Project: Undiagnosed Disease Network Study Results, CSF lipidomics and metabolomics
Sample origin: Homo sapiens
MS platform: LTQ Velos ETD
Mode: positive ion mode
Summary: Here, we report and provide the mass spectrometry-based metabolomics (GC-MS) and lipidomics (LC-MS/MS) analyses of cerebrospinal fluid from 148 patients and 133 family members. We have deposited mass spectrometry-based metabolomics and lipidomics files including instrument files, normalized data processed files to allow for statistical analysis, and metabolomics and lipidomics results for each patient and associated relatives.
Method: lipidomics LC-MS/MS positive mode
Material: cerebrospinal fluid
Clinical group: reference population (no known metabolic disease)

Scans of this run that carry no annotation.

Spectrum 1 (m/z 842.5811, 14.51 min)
> 498.1494 -> 14
> 531.3638 -> 13
> 641.2826 -> 14
> 699.4242 -> 17
> 727.4383 -> 12
> 730.6599 -> 13
> 756.1329 -> 14
> 757.3515 -> 63
> 758.1390 -> 21
> 761.0649 -> 14
> 782.4683 -> 64
> 783.2568 -> 53
> 785.0283 -> 13
> 796.4484 -> 15
> 798.4606 -> 37
> 799.1623 -> 17
> 799.8930 -> 13
> 804.3341 -> 18
> 823.0558 -> 14
> 824.8558 -> 100
> 825.6795 -> 16
> 842.5905 -> 85

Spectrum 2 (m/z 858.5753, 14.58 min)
> 444.1425 -> 31
> 584.4821 -> 25
> 726.4892 -> 21
> 728.0733 -> 34
> 742.1030 -> 21
> 744.8244 -> 24
> 773.1204 -> 77
> 776.1472 -> 32
> 781.0212 -> 21
> 798.2802 -> 51
> 799.3560 -> 91
> 800.2387 -> 35
> 801.1573 -> 43
> 812.7164 -> 26
> 815.0174 -> 29
> 823.1694 -> 60
> 826.8586 -> 29
> 835.3233 -> 25
> 840.4404 -> 100
> 841.4034 -> 57
> 846.4044 -> 28
> 849.8223 -> 26

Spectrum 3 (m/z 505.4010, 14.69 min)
> 329.2283 -> 4
> 385.3937 -> 5
> 386.2163 -> 4
> 407.2196 -> 28
> 408.3570 -> 4
> 418.1111 -> 4
> 420.3598 -> 3
> 421.0200 -> 8
> 429.2538 -> 4
> 431.0457 -> 4
> 445.3028 -> 27
> 446.2481 -> 4
> 447.1887 -> 17
> 449.2773 -> 5
> 461.1124 -> 7
> 469.4156 -> 9
> 473.8580 -> 4
> 477.5530 -> 4
> 487.2853 -> 47
> 488.4418 -> 24
> 496.8760 -> 100
> 497.5585 -> 22

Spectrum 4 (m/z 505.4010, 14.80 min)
> 255.0345 -> 4
> 319.1113 -> 4
> 321.2968 -> 4
> 335.1570 -> 4
> 341.7268 -> 3
> 357.2127 -> 4
> 405.2510 -> 6
> 407.2583 -> 16
> 417.0890 -> 7
> 420.3745 -> 4
> 445.1642 -> 28
> 447.2464 -> 11
> 448.1830 -> 6
> 459.4934 -> 5
> 460.7564 -> 4
> 463.0485 -> 6
> 469.4869 -> 4
> 475.2757 -> 6
> 487.3795 -> 42
> 488.3921 -> 21
> 489.1021 -> 4
> 496.9799 -> 100

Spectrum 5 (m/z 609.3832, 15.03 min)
> 363.1945 -> 22
> 365.2747 -> 15
> 393.2648 -> 14
> 419.2460 -> 100
> 451.3689 -> 15
> 469.2324 -> 18
> 475.3106 -> 94
> 479.2018 -> 19
> 481.3611 -> 14
> 507.2137 -> 13
> 533.4119 -> 22
> 535.3216 -> 18
> 549.2856 -> 93
> 550.4084 -> 27
> 551.4781 -> 33
> 553.1909 -> 14
> 565.2294 -> 22
> 571.6552 -> 20
> 573.0977 -> 25
> 590.9307 -> 55
> 591.6144 -> 96
> 592.4720 -> 45

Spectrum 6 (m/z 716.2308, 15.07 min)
> 147.0662 -> 3
> 149.0453 -> 8
> 163.0613 -> 3
> 207.0338 -> 3
> 221.0851 -> 5
> 223.0643 -> 13
> 225.0434 -> 5
> 237.0801 -> 63
> 266.9999 -> 14
> 281.0521 -> 27
> 285.0106 -> 23
> 299.0629 -> 14
> 311.0993 -> 3
> 341.0189 -> 50
> 355.0709 -> 100
> 359.0298 -> 29
> 371.1025 -> 6
> 429.0895 -> 14

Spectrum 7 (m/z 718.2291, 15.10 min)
> 223.0649 -> 15
> 237.0800 -> 66
> 238.0813 -> 19
> 239.0773 -> 23
> 281.0522 -> 17
> 283.0479 -> 10
> 285.0122 -> 10
> 287.0082 -> 11
> 299.0616 -> 12
> 341.0193 -> 29
> 342.0189 -> 21
> 343.0164 -> 40
> 355.0710 -> 97
> 356.0715 -> 56
> 357.0682 -> 100
> 359.0303 -> 20
> 361.0283 -> 19
> 371.1038 -> 9
> 373.1022 -> 14
> 429.0876 -> 16
> 430.0861 -> 11
> 431.0878 -> 33

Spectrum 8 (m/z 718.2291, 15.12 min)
> 281.0817 -> 4
> 296.9968 -> 6
> 299.0812 -> 4
> 355.0834 -> 7
> 356.0500 -> 4
> 357.1431 -> 9
> 371.0705 -> 10
> 372.0822 -> 8
> 373.1100 -> 13
> 429.0589 -> 20
> 430.0080 -> 13
> 431.0625 -> 40
> 445.1747 -> 13
> 446.1338 -> 9
> 447.0675 -> 24
> 521.0035 -> 7
> 653.2206 -> 12
> 667.2950 -> 5
> 668.4662 -> 23
> 669.1509 -> 100
> 683.1486 -> 48
> 700.6193 -> 4

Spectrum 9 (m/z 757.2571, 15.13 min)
> 448.9044 -> 21
> 529.1981 -> 20
> 567.3488 -> 18
> 627.2029 -> 48
> 643.6053 -> 18
> 672.1074 -> 43
> 673.1606 -> 33
> 674.4249 -> 16
> 683.5339 -> 18
> 694.3102 -> 36
> 696.8266 -> 75
> 697.5985 -> 52
> 698.6454 -> 42
> 699.3047 -> 50
> 713.7303 -> 20
> 719.0632 -> 19
> 722.6103 -> 21
> 727.5765 -> 17
> 737.1616 -> 15
> 739.2465 -> 100
> 740.2462 -> 31
> 748.2283 -> 40

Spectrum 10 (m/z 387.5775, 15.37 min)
> 87.0515 -> 46
> 172.0828 -> 59
> 181.1190 -> 8
> 195.1702 -> 7
> 197.1437 -> 9
> 255.1704 -> 34
> 269.1543 -> 7
> 283.1498 -> 10
> 303.1126 -> 8
> 313.2116 -> 8
> 327.0341 -> 38
> 327.8419 -> 9
> 329.1345 -> 15
> 331.1133 -> 100
> 341.2507 -> 14
> 343.0149 -> 11
> 345.1988 -> 11
> 351.2297 -> 10
> 355.1788 -> 12
> 369.2669 -> 37
> 370.2268 -> 28
> 371.2229 -> 41

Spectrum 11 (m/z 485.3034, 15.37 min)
> 123.0425 -> 94
> 134.0040 -> 35
> 137.9031 -> 39
> 147.1078 -> 35
> 164.9196 -> 40
> 181.0844 -> 100
> 183.0619 -> 43
> 195.1012 -> 49
> 195.2093 -> 36
> 213.1604 -> 31
> 223.0950 -> 44
> 237.1082 -> 39
> 242.9739 -> 31
> 256.2650 -> 78
> 297.9535 -> 37
> 329.1723 -> 37
> 428.6662 -> 37
> 430.2333 -> 35

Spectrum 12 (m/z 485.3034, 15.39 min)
> 181.1590 -> 16
> 195.2097 -> 11
> 209.1609 -> 16
> 313.1205 -> 12
> 353.2681 -> 17
> 359.2359 -> 18
> 397.2991 -> 18
> 401.0693 -> 13
> 409.2116 -> 10
> 411.2828 -> 10
> 424.6555 -> 16
> 425.3018 -> 70
> 426.2495 -> 13
> 427.1985 -> 25
> 441.1595 -> 25
> 443.1550 -> 11
> 449.2064 -> 10
> 466.4459 -> 23
> 467.2621 -> 100
> 468.2349 -> 32
> 476.0680 -> 15
> 476.9001 -> 16

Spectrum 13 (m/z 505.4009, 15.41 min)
> 136.9782 -> 8
> 223.1275 -> 8
> 259.8938 -> 8
> 282.9546 -> 10
> 313.3426 -> 8
> 365.1871 -> 10
> 379.3579 -> 8
> 416.3980 -> 9
> 417.3649 -> 11
> 419.1430 -> 9
> 443.1190 -> 10
> 445.1181 -> 17
> 446.2582 -> 14
> 447.2314 -> 27
> 462.2475 -> 18
> 463.4090 -> 13
> 485.8333 -> 10
> 487.3407 -> 62
> 488.3441 -> 38
> 496.8889 -> 100
> 497.5445 -> 46
> 505.3941 -> 53

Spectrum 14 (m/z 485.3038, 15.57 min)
> 94.0028 -> 29
> 123.0410 -> 59
> 164.9217 -> 40
> 195.0987 -> 29
> 209.0777 -> 39
> 228.2338 -> 27
> 239.1247 -> 28
> 255.1194 -> 30
> 256.2643 -> 43
> 259.8765 -> 27
> 329.1729 -> 75
> 330.1766 -> 100
> 343.1907 -> 40
> 344.1927 -> 62
> 353.1792 -> 46
> 381.9911 -> 34
> 387.4301 -> 25
> 398.8568 -> 30
> 401.1352 -> 26
> 417.3425 -> 29
> 447.0281 -> 29
> 470.5330 -> 26

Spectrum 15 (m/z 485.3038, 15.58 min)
> 183.0495 -> 11
> 195.1444 -> 10
> 311.2650 -> 12
> 325.3350 -> 14
> 329.2073 -> 11
> 353.1422 -> 22
> 355.2019 -> 16
> 359.2446 -> 33
> 369.1114 -> 16
> 397.1487 -> 27
> 411.2879 -> 26
> 424.2968 -> 19
> 425.1472 -> 64
> 426.1674 -> 25
> 427.1700 -> 41
> 429.2840 -> 10
> 444.3517 -> 11
> 449.0617 -> 19
> 467.2402 -> 100
> 468.3678 -> 53
> 476.2817 -> 15
> 477.0080 -> 20

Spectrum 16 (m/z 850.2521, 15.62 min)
> 143.0202 -> 4
> 149.0458 -> 13
> 186.0773 -> 4
> 188.2063 -> 5
> 221.0851 -> 8
> 223.0641 -> 12
> 223.1605 -> 4
> 225.0437 -> 10
> 266.9990 -> 19
> 278.7525 -> 4
> 281.0519 -> 29
> 285.0103 -> 27
> 299.0624 -> 18
> 305.6728 -> 5
> 341.0191 -> 39
> 355.0702 -> 100
> 355.8866 -> 4
> 359.0289 -> 24
> 429.0903 -> 13

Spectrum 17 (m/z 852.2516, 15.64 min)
> 281.1049 -> 3
> 297.0776 -> 3
> 355.0859 -> 13
> 356.1139 -> 8
> 357.0554 -> 12
> 371.0975 -> 6
> 372.1403 -> 3
> 373.1150 -> 7
> 429.2125 -> 3
> 431.1608 -> 5
> 445.0767 -> 6
> 446.2158 -> 5
> 447.1276 -> 7
> 503.2258 -> 4
> 504.1636 -> 3
> 505.1133 -> 6
> 519.1994 -> 3
> 521.2344 -> 3
> 579.1158 -> 7
> 595.2584 -> 3
> 801.0854 -> 3
> 817.0902 -> 100

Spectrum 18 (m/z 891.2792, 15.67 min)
> 399.2130 -> 45
> 401.9975 -> 29
> 494.9669 -> 51
> 541.3179 -> 27
> 562.2010 -> 70
> 567.1982 -> 32
> 576.5170 -> 28
> 589.3936 -> 76
> 611.3815 -> 65
> 663.5767 -> 27
> 750.6409 -> 29
> 771.3509 -> 32
> 773.2247 -> 45
> 775.1454 -> 69
> 806.5547 -> 87
> 831.0513 -> 44
> 831.8548 -> 59
> 832.9136 -> 52
> 833.5398 -> 29
> 855.3355 -> 62
> 871.4377 -> 75
> 873.0660 -> 100

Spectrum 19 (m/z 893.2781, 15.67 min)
> 221.1672 -> 26
> 287.0461 -> 34
> 339.2852 -> 23
> 367.2467 -> 18
> 447.5230 -> 17
> 449.2316 -> 43
> 503.6788 -> 21
> 524.1829 -> 18
> 531.3551 -> 27
> 549.1548 -> 17
> 578.8438 -> 17
> 586.3729 -> 22
> 607.5453 -> 100
> 705.3438 -> 29
> 743.3435 -> 37
> 819.4085 -> 33
> 831.2242 -> 20
> 832.8608 -> 18
> 849.1115 -> 20
> 857.0246 -> 32
> 862.3057 -> 17
> 875.7363 -> 19

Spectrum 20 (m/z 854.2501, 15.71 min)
> 281.2849 -> 5
> 355.1309 -> 9
> 356.1021 -> 10
> 357.0233 -> 24
> 358.0837 -> 7
> 371.1042 -> 4
> 372.1149 -> 6
> 373.1337 -> 10
> 431.1259 -> 6
> 446.1323 -> 4
> 447.1736 -> 10
> 448.1266 -> 4
> 505.1417 -> 7
> 506.1124 -> 6
> 507.1088 -> 4
> 579.1779 -> 5
> 581.1812 -> 5
> 803.2488 -> 4
> 816.9618 -> 6
> 818.1762 -> 21
> 819.1882 -> 100
> 837.6146 -> 4

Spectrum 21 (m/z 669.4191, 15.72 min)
> 311.2917 -> 15
> 339.1605 -> 9
> 357.1976 -> 8
> 369.2399 -> 8
> 437.2246 -> 7
> 441.2074 -> 8
> 467.2831 -> 9
> 470.3320 -> 11
> 539.2954 -> 31
> 545.3257 -> 8
> 557.3270 -> 7
> 584.9823 -> 11
> 593.4547 -> 9
> 595.3629 -> 11
> 607.1878 -> 12
> 609.3655 -> 24
> 611.4037 -> 100
> 613.3257 -> 25
> 634.4294 -> 11
> 647.1443 -> 9
> 651.1682 -> 27
> 652.2242 -> 9

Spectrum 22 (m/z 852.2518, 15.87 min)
> 281.1396 -> 5
> 355.0257 -> 14
> 356.1594 -> 8
> 357.1232 -> 7
> 371.2521 -> 4
> 416.1967 -> 5
> 431.0555 -> 8
> 503.2795 -> 4
> 505.1182 -> 4
> 579.1911 -> 4
> 602.5395 -> 8
> 634.4720 -> 22
> 698.5151 -> 4
> 766.7761 -> 10
> 789.8016 -> 5
> 792.3475 -> 6
> 793.5643 -> 5
> 807.9054 -> 5
> 815.9800 -> 8
> 817.1826 -> 100
> 833.8154 -> 5
> 834.6381 -> 8

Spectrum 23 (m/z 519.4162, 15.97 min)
> 311.2943 -> 10
> 313.2893 -> 8
> 379.4109 -> 16
> 387.1958 -> 6
> 431.1729 -> 15
> 434.2665 -> 9
> 435.0001 -> 14
> 445.2845 -> 15
> 457.2645 -> 8
> 459.1609 -> 49
> 461.3575 -> 34
> 475.2188 -> 13
> 476.0097 -> 8
> 477.2190 -> 11
> 483.3455 -> 10
> 484.2037 -> 7
> 501.2924 -> 100
> 502.2971 -> 28
> 503.1062 -> 7
> 508.0049 -> 13
> 511.2618 -> 14
> 513.6574 -> 14

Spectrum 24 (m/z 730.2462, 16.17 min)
> 133.0862 -> 2
> 149.0452 -> 8
> 184.0739 -> 6
> 221.0846 -> 6
> 223.0644 -> 12
> 225.0431 -> 6
> 239.0941 -> 2
> 251.0954 -> 6
> 266.9994 -> 8
> 281.0521 -> 19
> 285.0107 -> 12
> 297.0835 -> 4
> 299.0621 -> 10
> 341.0186 -> 44
> 355.0706 -> 100
> 359.0294 -> 27
> 369.1135 -> 5
> 371.1022 -> 11
> 429.0900 -> 29
> 430.1403 -> 4
> 460.3943 -> 8
> 520.4196 -> 5

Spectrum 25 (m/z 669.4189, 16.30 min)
> 237.0546 -> 3
> 309.0526 -> 6
> 357.1030 -> 5
> 370.1607 -> 3
> 393.3494 -> 4
> 453.1631 -> 3
> 458.6882 -> 13
> 459.4911 -> 13
> 501.1656 -> 7
> 523.4402 -> 3
> 538.5470 -> 3
> 539.2910 -> 5
> 554.6882 -> 4
> 584.2278 -> 3
> 595.4362 -> 3
> 606.8543 -> 4
> 607.6359 -> 3
> 609.4743 -> 11
> 611.4174 -> 100
> 613.2517 -> 8
> 633.2285 -> 3
> 651.3509 -> 4

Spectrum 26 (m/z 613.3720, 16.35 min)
> 444.1808 -> 7
> 445.1845 -> 10
> 499.2419 -> 5
> 500.2444 -> 46
> 501.2475 -> 100
> 556.3062 -> 6
> 557.3098 -> 26
> 613.3754 -> 2

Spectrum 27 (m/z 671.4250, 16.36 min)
> 129.0296 -> 4
> 140.9118 -> 100
> 209.9907 -> 4
> 256.0146 -> 4
> 286.1803 -> 4
> 292.1473 -> 4
> 305.3649 -> 4
> 327.2576 -> 4
> 364.1765 -> 4
> 366.7479 -> 4
> 370.1280 -> 18
> 411.9323 -> 5
> 460.4061 -> 12

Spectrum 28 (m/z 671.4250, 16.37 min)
> 370.1591 -> 17
> 371.2217 -> 6
> 383.3864 -> 4
> 455.4753 -> 5
> 460.4887 -> 33
> 461.5451 -> 12
> 483.1579 -> 5
> 526.4491 -> 4
> 533.5230 -> 6
> 541.3311 -> 5
> 553.4221 -> 7
> 559.3740 -> 11
> 586.2594 -> 5
> 599.5515 -> 4
> 610.4655 -> 4
> 611.4894 -> 23
> 612.4415 -> 100
> 613.4916 -> 33
> 615.4379 -> 9
> 652.6846 -> 7
> 653.4070 -> 17
> 654.6104 -> 19

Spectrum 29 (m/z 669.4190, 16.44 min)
> 251.1210 -> 6
> 297.2653 -> 5
> 309.2249 -> 5
> 327.3543 -> 4
> 353.9413 -> 4
> 385.2739 -> 5
> 425.0952 -> 9
> 539.4682 -> 7
> 581.3527 -> 4
> 584.1951 -> 6
> 585.2776 -> 5
> 595.2533 -> 5
> 609.2796 -> 11
> 609.8809 -> 10
> 610.7396 -> 13
> 611.4237 -> 100
> 613.2964 -> 7
> 614.0085 -> 7
> 625.5566 -> 5
> 650.1426 -> 5
> 651.4847 -> 41
> 652.3223 -> 8

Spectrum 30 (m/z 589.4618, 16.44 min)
> 385.1895 -> 5
> 401.2711 -> 2
> 521.2009 -> 2
> 529.1609 -> 6
> 531.3804 -> 100
> 545.1330 -> 3
> 571.4685 -> 8
> 579.8950 -> 2

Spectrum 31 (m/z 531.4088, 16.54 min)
> 97.1001 -> 2
> 111.0677 -> 10
> 167.1385 -> 5
> 185.1616 -> 4
> 273.1530 -> 45
> 291.1612 -> 33
> 345.1884 -> 100
> 513.3586 -> 56

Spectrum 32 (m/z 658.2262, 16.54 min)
> 163.0608 -> 7
> 237.0801 -> 100
> 238.0806 -> 29
> 239.0766 -> 44
> 311.0986 -> 5
> 312.0990 -> 2
> 313.0963 -> 5

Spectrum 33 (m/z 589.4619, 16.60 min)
> 212.9845 -> 4
> 265.2343 -> 5
> 419.0606 -> 7
> 459.1935 -> 6
> 467.3930 -> 6
> 469.3748 -> 18
> 474.0458 -> 5
> 485.2675 -> 5
> 495.3054 -> 5
> 501.2046 -> 8
> 503.7023 -> 7
> 529.2598 -> 35
> 530.3128 -> 20
> 531.4032 -> 100
> 532.3005 -> 5
> 544.8215 -> 7
> 553.1525 -> 6
> 557.5538 -> 7
> 561.2285 -> 6
> 571.2947 -> 40
> 572.4117 -> 14
> 580.7377 -> 5

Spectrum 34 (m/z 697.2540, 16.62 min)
> 309.3329 -> 20
> 387.1582 -> 51
> 400.9792 -> 15
> 425.4712 -> 14
> 431.0567 -> 11
> 487.1629 -> 12
> 525.1857 -> 11
> 567.4072 -> 17
> 589.1308 -> 15
> 598.7452 -> 24
> 599.6332 -> 11
> 611.1022 -> 17
> 612.1622 -> 21
> 613.2222 -> 11
> 622.8726 -> 11
> 637.1576 -> 57
> 638.4222 -> 33
> 639.2926 -> 25
> 652.9394 -> 13
> 662.1178 -> 22
> 679.2026 -> 100
> 680.3652 -> 52

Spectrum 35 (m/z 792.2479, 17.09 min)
> 281.0251 -> 6
> 355.1251 -> 8
> 356.0662 -> 5
> 357.1237 -> 5
> 371.1529 -> 5
> 373.1274 -> 7
> 429.0478 -> 8
> 431.1039 -> 10
> 444.9899 -> 6
> 446.1367 -> 3
> 447.1251 -> 6
> 503.1565 -> 10
> 504.0671 -> 11
> 505.0572 -> 39
> 519.1627 -> 3
> 521.2117 -> 9
> 727.2810 -> 4
> 741.4249 -> 9
> 742.5018 -> 17
> 743.1732 -> 100
> 757.2770 -> 33
> 774.5227 -> 4

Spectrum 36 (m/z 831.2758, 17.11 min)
> 184.1308 -> 9
> 465.3150 -> 6
> 585.1174 -> 6
> 647.7723 -> 7
> 681.2570 -> 8
> 688.7054 -> 6
> 699.4816 -> 6
> 711.5813 -> 35
> 743.4163 -> 6
> 746.4131 -> 11
> 770.1136 -> 8
> 771.4767 -> 100
> 772.5226 -> 19
> 773.4647 -> 9
> 775.4144 -> 6
> 786.8692 -> 8
> 794.8087 -> 8
> 795.6404 -> 9
> 798.7227 -> 5
> 801.7746 -> 5
> 813.3733 -> 27
> 813.9831 -> 10

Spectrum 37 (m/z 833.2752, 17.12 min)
> 184.1186 -> 13
> 355.2682 -> 21
> 356.2224 -> 12
> 457.0367 -> 8
> 477.3619 -> 9
> 507.2746 -> 9
> 531.2686 -> 9
> 577.0742 -> 8
> 712.7514 -> 8
> 727.5396 -> 9
> 731.5303 -> 10
> 733.1379 -> 18
> 745.3089 -> 17
> 746.6440 -> 11
> 747.9323 -> 22
> 770.4766 -> 10
> 773.3457 -> 43
> 775.1453 -> 11
> 803.2425 -> 10
> 815.6214 -> 100
> 816.6291 -> 48
> 827.2702 -> 10

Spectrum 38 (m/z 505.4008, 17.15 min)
> 282.2127 -> 4
> 283.0549 -> 12
> 320.2628 -> 5
> 347.3870 -> 6
> 371.0370 -> 6
> 375.1817 -> 6
> 385.3687 -> 6
> 389.1271 -> 4
> 417.7934 -> 7
> 421.0498 -> 10
> 422.9311 -> 7
> 429.2557 -> 5
> 431.3199 -> 5
> 443.2231 -> 6
> 445.2361 -> 23
> 447.2913 -> 15
> 463.1518 -> 12
> 469.2071 -> 6
> 487.3394 -> 58
> 488.4031 -> 27
> 497.0608 -> 100
> 505.3943 -> 90

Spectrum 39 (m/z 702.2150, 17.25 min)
> 109.8931 -> 3
> 133.0861 -> 23
> 145.1931 -> 4
> 184.0737 -> 100
> 185.0778 -> 4
> 197.1940 -> 3
> 197.9041 -> 3
> 201.9206 -> 3
> 201.9295 -> 3
> 227.2010 -> 11
> 233.7856 -> 4
> 244.2226 -> 3

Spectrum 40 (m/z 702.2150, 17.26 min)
> 184.0661 -> 20
> 227.2614 -> 4
> 315.3113 -> 4
> 401.2294 -> 3
> 402.4580 -> 8
> 503.2430 -> 15
> 595.0108 -> 9
> 613.3346 -> 5
> 614.4061 -> 3
> 617.1441 -> 9
> 617.9741 -> 5
> 639.3723 -> 3
> 641.6364 -> 10
> 642.3872 -> 9
> 643.3087 -> 5
> 645.1143 -> 4
> 650.8745 -> 4
> 657.8969 -> 4
> 666.0977 -> 3
> 667.2179 -> 8
> 684.2957 -> 44
> 685.4360 -> 100

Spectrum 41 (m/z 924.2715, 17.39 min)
> 147.0662 -> 6
> 149.0452 -> 15
> 207.0314 -> 4
> 221.0860 -> 5
> 223.0643 -> 12
> 225.0424 -> 11
> 266.9995 -> 19
> 268.9817 -> 3
> 281.0520 -> 39
> 285.0107 -> 35
> 299.0630 -> 18
> 324.9893 -> 4
> 341.0185 -> 53
> 344.9763 -> 4
> 355.0707 -> 100
> 359.0293 -> 31
> 371.0971 -> 5
> 415.0380 -> 7
> 429.0894 -> 14

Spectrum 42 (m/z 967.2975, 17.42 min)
> 419.2950 -> 11
> 494.4952 -> 10
> 533.2669 -> 13
> 682.6118 -> 11
> 731.1656 -> 9
> 740.7010 -> 100
> 741.6606 -> 17
> 804.5488 -> 18
> 810.4844 -> 9
> 824.5746 -> 13
> 825.4849 -> 15
> 826.4183 -> 16
> 864.8164 -> 18
> 881.5081 -> 23
> 882.7244 -> 36
> 892.4460 -> 26
> 893.5450 -> 10
> 908.4199 -> 15
> 909.4510 -> 12
> 930.5848 -> 9
> 936.5312 -> 10
> 949.9585 -> 12

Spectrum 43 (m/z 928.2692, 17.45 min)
> 355.0351 -> 10
> 356.0312 -> 9
> 357.1346 -> 18
> 358.0902 -> 9
> 371.1523 -> 6
> 372.0360 -> 6
> 373.1350 -> 11
> 429.1699 -> 11
> 430.0646 -> 14
> 431.0309 -> 37
> 432.0369 -> 17
> 433.0250 -> 12
> 446.1560 -> 4
> 447.1885 -> 10
> 448.2154 -> 4
> 653.1127 -> 4
> 655.2207 -> 4
> 877.1522 -> 5
> 891.2759 -> 9
> 892.6229 -> 52
> 893.2462 -> 100
> 905.7693 -> 5

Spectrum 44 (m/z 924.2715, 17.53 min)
> 147.0673 -> 6
> 149.0453 -> 11
> 186.7965 -> 4
> 221.0843 -> 7
> 223.0644 -> 11
> 225.0440 -> 9
> 266.9993 -> 14
> 281.0526 -> 33
> 285.0105 -> 31
> 299.0626 -> 13
> 305.8410 -> 3
> 341.0189 -> 47
> 355.0712 -> 100
> 359.0291 -> 33
> 415.0365 -> 5
> 429.0927 -> 9
> 431.7628 -> 4
> 548.4091 -> 3
> 550.3696 -> 3
> 582.1080 -> 4
> 685.8040 -> 4
> 775.1223 -> 3

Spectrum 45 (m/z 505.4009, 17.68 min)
> 301.1358 -> 6
> 355.1436 -> 6
> 385.1469 -> 9
> 403.7406 -> 8
> 420.0088 -> 6
> 421.2701 -> 8
> 431.3385 -> 16
> 445.1167 -> 12
> 446.0188 -> 12
> 447.2252 -> 18
> 449.2744 -> 8
> 461.3654 -> 12
> 469.4874 -> 7
> 470.1968 -> 8
> 473.3563 -> 7
> 487.3487 -> 70
> 488.3972 -> 40
> 489.7767 -> 8
> 493.4656 -> 6
> 496.8915 -> 100
> 497.5687 -> 20
> 498.4451 -> 6

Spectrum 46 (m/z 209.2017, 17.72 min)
> 83.1072 -> 3
> 100.1156 -> 16
> 113.1236 -> 5
> 123.1052 -> 3
> 125.0937 -> 2
> 126.1680 -> 3
> 135.0848 -> 4
> 139.0839 -> 32
> 147.1087 -> 3
> 149.0359 -> 87
> 151.1059 -> 8
> 152.1526 -> 17
> 153.1769 -> 14
> 166.1854 -> 8
> 167.1098 -> 64
> 177.1273 -> 3
> 181.1399 -> 5
> 182.2277 -> 46
> 191.0650 -> 100
> 192.2243 -> 14
> 206.2375 -> 3
> 209.2042 -> 36

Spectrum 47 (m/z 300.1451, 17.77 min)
> 100.0608 -> 4
> 128.0424 -> 4
> 158.1557 -> 3
> 182.1782 -> 5
> 190.2111 -> 4
> 219.1175 -> 3
> 225.9008 -> 6
> 230.2785 -> 3
> 239.2769 -> 7
> 241.0330 -> 17
> 241.9635 -> 8
> 245.1529 -> 5
> 255.2775 -> 8
> 259.0475 -> 5
> 264.0944 -> 9
> 265.2603 -> 19
> 271.0094 -> 4
> 282.1241 -> 37
> 283.2066 -> 100

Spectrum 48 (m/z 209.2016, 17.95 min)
> 100.1286 -> 17
> 111.1402 -> 4
> 113.0969 -> 3
> 124.0550 -> 11
> 126.1240 -> 3
> 135.0534 -> 3
> 139.1421 -> 27
> 149.0768 -> 81
> 151.1163 -> 8
> 153.1505 -> 10
> 163.1552 -> 6
> 167.0954 -> 33
> 181.1273 -> 8
> 182.1971 -> 51
> 191.0482 -> 100
> 192.2126 -> 9
> 209.2039 -> 37

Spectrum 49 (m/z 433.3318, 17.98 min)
> 85.1115 -> 47
> 99.1202 -> 20
> 127.0985 -> 80
> 141.0944 -> 85
> 148.9908 -> 28
> 167.0195 -> 2
> 211.0507 -> 3
> 273.9935 -> 4
> 275.1003 -> 98
> 288.2796 -> 7
> 289.1104 -> 100
> 293.1011 -> 33
> 307.1714 -> 24
> 320.9421 -> 8
> 322.9323 -> 7
> 345.2276 -> 3
> 373.2257 -> 6
> 375.1815 -> 4
> 389.1891 -> 3
> 415.2326 -> 22
> 416.2399 -> 24
> 417.0805 -> 4

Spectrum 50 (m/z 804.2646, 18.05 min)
> 104.1069 -> 13
> 146.9820 -> 68
> 184.0738 -> 14
> 280.2634 -> 13
> 285.0178 -> 33
> 444.2195 -> 86
> 445.2263 -> 21
> 446.2242 -> 20
> 450.3001 -> 17
> 478.3340 -> 26
> 502.4983 -> 66
> 520.5120 -> 56
> 523.4708 -> 22
> 576.2992 -> 13
> 599.5065 -> 34
> 621.4863 -> 100
> 652.4360 -> 20
> 682.4506 -> 46
> 684.4603 -> 12
> 685.4114 -> 13
> 744.4859 -> 24
> 745.4460 -> 51

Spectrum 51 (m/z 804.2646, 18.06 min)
> 281.0934 -> 13
> 355.0156 -> 10
> 371.1244 -> 10
> 429.0383 -> 29
> 445.0328 -> 12
> 450.3405 -> 6
> 478.3439 -> 4
> 503.0428 -> 58
> 519.1970 -> 13
> 548.3190 -> 4
> 576.3272 -> 5
> 621.4859 -> 8
> 725.3410 -> 6
> 740.4853 -> 20
> 741.1878 -> 90
> 744.5683 -> 24
> 745.4682 -> 100
> 769.0394 -> 3
> 778.5472 -> 4
> 779.5800 -> 3
> 785.6660 -> 6
> 786.5372 -> 9

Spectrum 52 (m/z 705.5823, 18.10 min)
> 184.0737 -> 100
> 185.0773 -> 25
> 186.0780 -> 10

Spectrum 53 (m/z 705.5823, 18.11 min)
> 184.0455 -> 100
> 185.0391 -> 27
> 186.0409 -> 10
> 686.5635 -> 5
> 687.5308 -> 11

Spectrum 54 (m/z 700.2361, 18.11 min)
> 147.0656 -> 3
> 149.0453 -> 8
> 207.0322 -> 4
> 221.0843 -> 3
> 223.0642 -> 20
> 225.0433 -> 9
> 266.9996 -> 17
> 281.0521 -> 37
> 285.0105 -> 27
> 297.0840 -> 3
> 299.0623 -> 22
> 341.0187 -> 31
> 355.0707 -> 100
> 359.0299 -> 20
> 371.1028 -> 5
> 429.0892 -> 8

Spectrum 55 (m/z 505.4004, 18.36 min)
> 281.2646 -> 3
> 295.1046 -> 4
> 375.1444 -> 4
> 407.2209 -> 3
> 419.3213 -> 6
> 421.1937 -> 4
> 431.4469 -> 5
> 442.2274 -> 5
> 443.2450 -> 4
> 444.7511 -> 4
> 445.4927 -> 20
> 446.3950 -> 8
> 447.2808 -> 16
> 461.3867 -> 5
> 463.2434 -> 4
> 469.2142 -> 12
> 470.3092 -> 7
> 477.2971 -> 4
> 487.3600 -> 42
> 488.3811 -> 26
> 496.8353 -> 100
> 497.4516 -> 35

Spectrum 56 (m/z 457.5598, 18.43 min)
> 121.0520 -> 100
> 122.0424 -> 2
> 297.2585 -> 2
> 384.3551 -> 3
> 397.2583 -> 5
> 439.4847 -> 4

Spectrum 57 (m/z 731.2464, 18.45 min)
> 184.0523 -> 72
> 185.0682 -> 12
> 237.0602 -> 9
> 238.0922 -> 4
> 681.2524 -> 10
> 682.2143 -> 100
> 712.5959 -> 9
> 713.6893 -> 2

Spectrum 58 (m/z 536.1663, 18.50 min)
> 147.0661 -> 15
> 149.0453 -> 44
> 167.0560 -> 5
> 221.0851 -> 13
> 223.0645 -> 10
> 225.0438 -> 3
> 239.0957 -> 3
> 281.0521 -> 100
> 299.0625 -> 60
> 326.9668 -> 13
> 341.0189 -> 15
> 344.9774 -> 15
> 355.0708 -> 3
> 359.0299 -> 10
> 415.0381 -> 48
> 503.1092 -> 3

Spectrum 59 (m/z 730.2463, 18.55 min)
> 184.0664 -> 18
> 237.0859 -> 11
> 681.1971 -> 100

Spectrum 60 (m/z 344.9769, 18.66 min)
> 97.9362 -> 44
> 104.9920 -> 100
> 117.8479 -> 54
> 187.0780 -> 53
> 316.8651 -> 73
